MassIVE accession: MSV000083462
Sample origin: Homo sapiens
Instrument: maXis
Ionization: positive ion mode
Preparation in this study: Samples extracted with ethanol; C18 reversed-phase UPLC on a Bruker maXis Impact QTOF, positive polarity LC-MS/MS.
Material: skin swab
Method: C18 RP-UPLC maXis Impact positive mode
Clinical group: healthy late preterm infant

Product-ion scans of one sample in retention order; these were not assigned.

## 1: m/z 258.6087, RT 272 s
strong (>30%): 105.037 163.079 197.018 215.028
medium (5-30%): 106.040 160.995 164.083 179.006 216.032
weak (<5%): 95.052 131.005 198.020 211.032 229.046 233.040

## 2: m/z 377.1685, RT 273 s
strong (>30%): 215.028 258.107
medium (5-30%): 105.036 179.006 197.017 209.074 295.092 313.102
weak (<5%): 106.040 149.062 160.994 163.079 191.063 216.030 249.104 255.059 259.108 267.116 296.094 314.104

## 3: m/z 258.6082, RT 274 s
strong (>30%): 105.037 163.079 197.017 215.027
medium (5-30%): 106.039 160.993 164.083 179.006
weak (<5%): 77.040 95.051 133.023 191.064 193.022 198.020 211.034 216.032 229.044 233.038

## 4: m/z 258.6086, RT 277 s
strong (>30%): 105.036 163.080 179.005 197.017 215.028
medium (5-30%): 106.040 160.995 191.063 198.019 216.032 233.039
weak (<5%): 56.969 59.053 95.053 112.995 123.047 131.005 133.020 164.084 189.046 209.075 219.021

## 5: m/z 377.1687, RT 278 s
strong (>30%): 197.017 215.028 258.107 295.091
medium (5-30%): 105.037 145.072 160.994 179.007 191.062 197.088 206.093 209.073 255.060 259.110 277.080 296.096 313.102
weak (<5%): 173.051 216.031 233.039 289.138 314.104

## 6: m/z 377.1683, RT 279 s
strong (>30%): 197.016 215.028 258.107 295.090 313.103
medium (5-30%): 105.036 145.070 160.996 173.053 179.006 191.062 197.089 206.092 209.073 237.050 255.059 277.079 296.096
weak (<5%): 149.064 216.032 233.037 259.111

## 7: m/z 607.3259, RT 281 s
strong (>30%): 369.203 387.213
medium (5-30%): 247.089 261.113 269.111 287.122 351.194 365.143 366.147 367.215 370.207 388.216 607.324
weak (<5%): 133.089 262.119 277.217 367.148 368.219 371.210 389.216 410.225 605.331

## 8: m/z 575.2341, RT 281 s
strong (>30%): 261.115 337.111
medium (5-30%): 262.119 338.114
weak (<5%): 259.099 335.188 337.166 339.118

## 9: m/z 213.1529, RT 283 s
strong (>30%): 105.037 149.065
medium (5-30%): 77.042 93.073 95.053 106.040 107.089 150.065

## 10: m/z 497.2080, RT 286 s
strong (>30%): 261.115
medium (5-30%): 259.099 262.117 377.163 437.185 497.207
weak (<5%): 117.075 133.103 175.117 260.104 317.142 438.190

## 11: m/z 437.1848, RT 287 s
strong (>30%): 435.170
medium (5-30%): 175.116 235.137 317.143 377.164 435.244 435.276 437.182
weak (<5%): 133.103 157.105 236.143 318.142 378.168 417.271 434.269

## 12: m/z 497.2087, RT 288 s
strong (>30%): 259.099 261.115
medium (5-30%): 133.106 175.116 260.101 262.119 317.144 377.164 437.183 438.191 497.206
weak (<5%): 117.073 131.089 157.103 378.168 495.263 495.297

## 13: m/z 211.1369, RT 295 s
strong (>30%): 105.037 149.062
medium (5-30%): 91.056 95.051 106.037
weak (<5%): 77.039 150.069

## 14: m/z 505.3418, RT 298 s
strong (>30%): 505.340
medium (5-30%): 227.131 503.299
weak (<5%): 121.104 125.097 149.099 163.115 171.106 181.127 189.113 233.083 245.139 261.116 262.118 263.116 265.110 265.153 267.162 283.157 285.100 301.168 471.263

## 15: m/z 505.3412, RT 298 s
strong (>30%): 505.342
medium (5-30%): 227.129 245.143 503.309
weak (<5%): 91.055 125.098 149.063 163.117 179.109 181.121 191.110 215.029 233.083 261.113 265.152 267.159 283.162 285.104 293.181 471.268 502.291 503.188

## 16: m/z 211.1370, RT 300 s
strong (>30%): 105.036 149.063
medium (5-30%): 77.041 95.052 105.074 106.038 150.067
weak (<5%): 79.057 81.073 133.102 151.113

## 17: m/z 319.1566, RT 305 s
strong (>30%): 319.157
medium (5-30%): 106.037 121.071 149.062 150.064 197.013 197.119 215.029 274.216

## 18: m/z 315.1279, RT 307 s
strong (>30%): 105.036 149.063
medium (5-30%): 150.065
weak (<5%): 106.039

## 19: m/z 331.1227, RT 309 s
strong (>30%): 121.031 149.063 165.058
medium (5-30%): 105.036 150.066 166.062
weak (<5%): 122.035

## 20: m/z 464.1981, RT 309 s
strong (>30%): 149.063
medium (5-30%): 105.036 149.026 150.066 193.090 461.261
weak (<5%): 89.059 107.086 145.105 150.029 197.097 227.128 233.083 245.139 261.113 277.070 289.135 337.202 405.233 429.259 462.264

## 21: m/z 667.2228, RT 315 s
strong (>30%): 337.109 353.105 609.260
medium (5-30%): 227.147 287.168 335.189 335.221 338.113 351.218 353.234 354.109 429.195 489.210 549.239 610.258
weak (<5%): 169.103 228.148 337.211 349.207 353.201 665.366 665.443

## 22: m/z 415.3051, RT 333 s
strong (>30%): 415.307
medium (5-30%): 413.285
weak (<5%): 105.037 107.086 109.102 119.088 149.058 166.062 229.138 233.079 245.037 389.216 413.228

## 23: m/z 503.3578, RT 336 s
strong (>30%): 503.361
medium (5-30%): 261.116 501.293 501.342
weak (<5%): 107.087 109.103 147.083 149.058 153.094 251.166 262.118 265.145 301.103 345.204 501.212

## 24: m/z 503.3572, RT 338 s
strong (>30%): 503.360
medium (5-30%): 261.111 501.286 501.340
weak (<5%): 107.089 109.103 121.104 137.100 149.128 153.094 157.086 193.097 227.134 233.086 249.162 262.116 263.124 319.192 501.251

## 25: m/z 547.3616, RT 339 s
strong (>30%): 337.108 545.355
medium (5-30%): 125.097 171.106 189.117 217.147 227.130 233.081 245.144 261.114 335.188 335.225 338.111 359.242 369.229 387.241 431.281
weak (<5%): 293.217 307.096 369.192 544.313 544.342

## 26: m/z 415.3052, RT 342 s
strong (>30%): 415.307
medium (5-30%): 413.291
weak (<5%): 125.098 149.060 157.104 189.047 247.102

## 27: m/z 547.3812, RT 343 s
strong (>30%): 337.108 547.383
medium (5-30%): 233.081 338.114 545.360
weak (<5%): 125.098 133.087 149.065 155.107 189.109 193.120 217.148 227.127 261.112 307.198 335.219 337.203 369.229 387.241 431.281 433.297 494.007

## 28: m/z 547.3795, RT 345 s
strong (>30%): 337.108 547.382
medium (5-30%): 233.080 338.111 545.363
weak (<5%): 125.098 163.116 227.136 245.146 261.108 267.154 305.167 307.187 333.174 335.223 337.043 337.241 339.109 355.237 389.207 431.291 545.277

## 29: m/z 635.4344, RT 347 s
strong (>30%): 635.437
medium (5-30%): 337.109 633.384 633.424
weak (<5%): 125.099 139.112 149.062 163.116 167.103 189.114 191.108 227.126 228.133 319.189 321.172 323.191 323.226 333.211 338.116 365.147 371.227 632.356

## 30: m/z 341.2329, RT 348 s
strong (>30%): 105.036 163.078
medium (5-30%): 93.072 105.070 107.085 133.028 133.097 137.100 147.082 147.118 149.063 151.112 164.076 221.119 339.113
weak (<5%): 130.052 179.111

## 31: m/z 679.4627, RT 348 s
strong (>30%): 337.107 365.139 679.464
medium (5-30%): 335.221 337.238 338.111 365.195 366.142 367.148 367.212 677.372 677.448
weak (<5%): 189.118 227.130 365.232 366.195 369.189 371.215 381.131 385.190 437.201 438.198

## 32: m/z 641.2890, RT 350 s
strong (>30%): 227.131 453.183 471.193 641.289
medium (5-30%): 228.135 245.073 263.083 301.098 337.108 338.115 415.173 454.182 472.195 639.337
weak (<5%): 211.095 213.115 279.235 295.232 319.111 337.238 415.238 638.316

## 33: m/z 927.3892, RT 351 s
strong (>30%): 927.388
medium (5-30%): 807.343 867.367 868.369
weak (<5%): 169.103 305.193 365.215 366.222 425.233 426.239 567.252 611.279 613.280 627.287 687.300 747.318 748.317 807.272 808.346 809.354 869.372 870.397

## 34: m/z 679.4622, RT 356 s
strong (>30%): 337.106 365.138 679.463
medium (5-30%): 335.224 338.111 365.235 366.142 367.212 677.448
weak (<5%): 337.232 349.147 351.167 363.124 363.184 363.218 365.195 367.161 368.215 369.180 381.133 385.189 676.431

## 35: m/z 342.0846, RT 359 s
strong (>30%): 105.035 149.061
medium (5-30%): 106.038 150.065 150.986 163.077 168.995 177.002 195.011 212.986 230.997 239.003 265.014 283.028
weak (<5%): 77.039 95.050 151.988 194.976 220.992 257.014 284.030 285.029

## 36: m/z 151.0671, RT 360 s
strong (>30%): 95.051 105.037
medium (5-30%): 77.040 106.040 149.062
weak (<5%): 78.043 96.054

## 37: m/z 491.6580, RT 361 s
strong (>30%): 149.061 334.098
medium (5-30%): 105.035 150.065 197.014 215.025 267.056 285.067 335.101 371.082 389.093 475.109 476.112
weak (<5%): 106.038 179.004 273.079 336.096 345.068 372.085

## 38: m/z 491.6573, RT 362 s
strong (>30%): 105.035 149.061 334.099
medium (5-30%): 150.065 197.014 215.025 267.056 285.067 335.102 371.083 389.093 475.109 476.113
weak (<5%): 106.039 179.004 273.080 336.096 345.067 372.085

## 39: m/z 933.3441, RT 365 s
strong (>30%): 619.227 620.230
medium (5-30%): 373.229 391.239 469.049 621.227 621.373 637.238 669.333 670.338 671.479
weak (<5%): 371.214 374.231 622.229 638.238 639.382 669.464 672.481

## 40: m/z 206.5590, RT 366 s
strong (>30%): 105.036 179.003 197.013
medium (5-30%): 56.967 77.039 106.040 117.006 150.986 160.993 168.997

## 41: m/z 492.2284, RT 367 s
strong (>30%): 105.035 149.061 334.098
medium (5-30%): 150.064 197.013 215.025 267.056 285.066 335.100 371.082 389.092 475.108 476.112
weak (<5%): 106.038 179.004 273.079 336.095 345.066 372.085

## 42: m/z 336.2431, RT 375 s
strong (>30%): 105.034 149.061 179.004 215.022
medium (5-30%): 81.071 95.086 106.037 119.088 121.101 141.133 150.062 151.066 197.016 203.063 217.079 231.093 233.071 243.094 248.091 261.098 285.070

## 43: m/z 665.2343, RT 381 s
strong (>30%): 337.106 351.121
medium (5-30%): 338.108 352.125
weak (<5%): 335.222 337.237 339.113 353.127 371.210

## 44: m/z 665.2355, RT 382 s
strong (>30%): 337.106 351.121
medium (5-30%): 338.110 352.125 371.210
weak (<5%): 335.221 337.235 339.113 353.125 353.200 663.416

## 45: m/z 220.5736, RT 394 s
strong (>30%): 105.035 179.003 197.014 215.023
medium (5-30%): 95.049 106.040 117.001 150.987 160.992 168.996 198.016 216.028 219.017

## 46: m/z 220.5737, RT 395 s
strong (>30%): 105.035 150.985 179.003 197.014 215.024
medium (5-30%): 77.040 95.049 160.993 168.994 212.986

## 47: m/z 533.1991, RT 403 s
strong (>30%): 105.034 163.076 301.109 362.127 399.111 503.136 521.146
medium (5-30%): 106.038 164.079 197.012 215.024 363.130 381.101 400.115 504.140 505.141 522.150
weak (<5%): 149.060 179.002 209.067 240.091 359.081

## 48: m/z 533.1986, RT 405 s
strong (>30%): 105.034 163.076 301.109 362.127 399.111 503.137 521.146
medium (5-30%): 106.038 149.060 164.079 179.002 197.013 215.023 363.130 381.101 400.115 504.140 505.141 522.149
weak (<5%): 240.091 295.085 359.081

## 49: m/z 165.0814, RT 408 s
strong (>30%): 105.036
medium (5-30%): 77.039 95.050 106.039
weak (<5%): 96.053

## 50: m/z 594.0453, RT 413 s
strong (>30%): 89.062 121.066 124.083 133.088 144.079 177.116 247.211
medium (5-30%): 102.070 146.097 147.082 165.095 166.093 188.107 221.141 291.235 363.182 407.211 451.235 495.258 591.409 592.355 592.409

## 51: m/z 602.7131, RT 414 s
strong (>30%): 89.062 121.068 133.089 177.116 247.209 365.141
medium (5-30%): 102.070 124.083 144.079 146.096 147.083 155.102 165.093 166.092 221.140 261.114 291.237 366.143 407.210 451.237 495.259 600.384

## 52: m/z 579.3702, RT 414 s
strong (>30%): 89.062 121.067 124.083 133.088 177.115 247.208
medium (5-30%): 102.069 144.079 146.095 147.082 165.093 166.092 188.108 221.141 242.287 248.212 291.236 363.184 407.211 451.234 495.260 577.378

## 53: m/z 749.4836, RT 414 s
strong (>30%): 89.063 133.090 177.119 247.213 291.240 746.458 746.962
medium (5-30%): 102.071 121.068 124.085 144.082 146.100 147.085 155.104 165.097 166.096 188.112 221.147 407.215 451.242 495.269 747.469

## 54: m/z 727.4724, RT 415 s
strong (>30%): 89.063 133.090 177.118 247.213 291.240 724.442 724.946 725.450
medium (5-30%): 102.071 121.069 124.085 144.081 146.099 147.086 155.104 165.096 166.096 221.147 292.244 407.213 451.241 495.271

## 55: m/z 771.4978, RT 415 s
strong (>30%): 89.063 133.090 177.118 247.213 291.241 768.472 768.978 769.482
medium (5-30%): 102.071 121.069 124.086 144.082 146.098 155.104 165.097 166.095 188.109 221.144 248.217 407.216 451.243 495.271

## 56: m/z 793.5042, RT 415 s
strong (>30%): 793.493
medium (5-30%): 133.090 177.118 247.213 291.239 790.484 790.995
weak (<5%): 89.063 121.069 124.085 144.081 146.098 155.105 165.096 166.096 188.110 221.146 248.216 407.216 451.242 495.268 791.497

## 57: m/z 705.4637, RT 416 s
strong (>30%): 365.148
medium (5-30%): 133.091 366.152 702.435
weak (<5%): 89.064 121.069 163.082 177.119 247.215 291.242 702.937 703.439

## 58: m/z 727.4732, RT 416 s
strong (>30%): 89.064 133.091 177.119 247.214 291.243 724.448 724.951 725.457
medium (5-30%): 102.072 121.069 124.086 144.083 146.100 147.086 155.106 165.097 166.097 221.146 248.217 407.219 451.245 495.273

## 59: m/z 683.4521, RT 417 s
strong (>30%): 89.063 121.070 133.091 177.119 247.215 291.242 680.421 680.924 681.424
medium (5-30%): 102.072 124.086 144.083 146.100 147.086 155.106 165.097 166.098 341.278 365.149 366.153 407.215 451.244

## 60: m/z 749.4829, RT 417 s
strong (>30%): 89.063 133.091 144.083 177.119 247.214 291.243 746.462 746.964 747.474
medium (5-30%): 102.072 121.070 124.085 146.100 147.087 155.106 165.097 166.096 221.147 407.216 451.244 495.274 747.966

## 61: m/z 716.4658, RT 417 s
strong (>30%): 89.064 133.091 144.082 166.096 177.119 247.214 291.242 407.219 451.247 713.434
medium (5-30%): 121.069 147.087 165.097 188.111 221.147 248.220 292.244 363.191 495.271 539.302 713.933 714.430

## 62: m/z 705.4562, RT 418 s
strong (>30%): 705.446
medium (5-30%): 133.092 177.120 247.215 365.150 702.437 702.937
weak (<5%): 89.064 102.072 121.070 124.087 144.083 146.100 147.086 155.107 165.098 166.097 291.243 366.152 407.219 451.248 703.439

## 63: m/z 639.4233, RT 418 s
strong (>30%): 89.063 121.071 133.092 177.120 247.216 291.243 636.395 636.898 637.397
medium (5-30%): 102.072 124.086 144.083 146.101 147.087 149.101 155.106 165.098 166.098 248.218 407.218 451.247 495.276
